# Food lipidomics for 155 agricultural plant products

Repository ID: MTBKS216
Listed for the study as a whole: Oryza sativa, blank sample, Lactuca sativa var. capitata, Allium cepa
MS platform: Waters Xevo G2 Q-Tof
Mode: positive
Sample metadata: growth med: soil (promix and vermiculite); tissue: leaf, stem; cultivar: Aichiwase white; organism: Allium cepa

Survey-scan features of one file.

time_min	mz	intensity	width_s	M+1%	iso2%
8.63	538.452	4.2e2	4	-	-
8.63	878.812	3.0e2	4	-	-
8.64	391.285	1.4e3	10	-	-
8.64	872.592	1.2e3	5	-	-
8.64	916.809	6.4e2	3	-	-
8.64	746.687	3.3e2	4	-	-
8.65	692.699	2.9e2	5	-	-
8.67	928.826	1.2e3	3	-	-
8.67	712.683	1.0e3	6	41	-
8.67	825.770	1.0e3	2	-	-
8.67	915.799	5.1e2	2	-	-
8.67	678.627	4.3e2	7	-	-
8.67	783.559	3.1e2	3	-	-
8.68	712.692	9.9e2	9	-	-
8.68	714.507	6.7e2	20	-	-
8.68	929.846	4.7e2	6	-	-
8.68	709.591	4.3e2	3	-	-
8.68	118.084	3.7e2	3	-	-
8.68	217.192	2.8e2	7	-	-
8.69	927.834	1.4e3	5	-	-
8.69	927.793	8.6e2	6	-	-
8.69	411.390	7.6e2	2	-	-
8.69	888.788	6.1e2	5	-	-
8.69	722.736	5.4e2	3	-	-
8.69	905.829	3.5e2	3	-	-
8.69	888.805	1.3e3	7	-	-
8.69	611.535	9.5e2	3	-	-
8.69	894.569	7.6e2	4	-	-
8.69	583.503	5.5e2	3	-	-
8.69	392.292	4.9e2	5	-	-
8.69	721.738	4.2e2	8	-	-
8.69	758.554	4.0e2	5	-	-
8.69	759.555	3.9e2	6	-	-
8.69	167.031	3.7e2	12	-	-
8.69	784.549	3.7e2	6	-	-
8.69	171.151	3.1e2	5	-	-
8.69	795.524	2.9e2	3	-	-
8.70	893.547	8.3e2	7	-	-
8.70	190.956	5.9e2	9	-	-
8.70	593.529	5.9e2	4	-	-
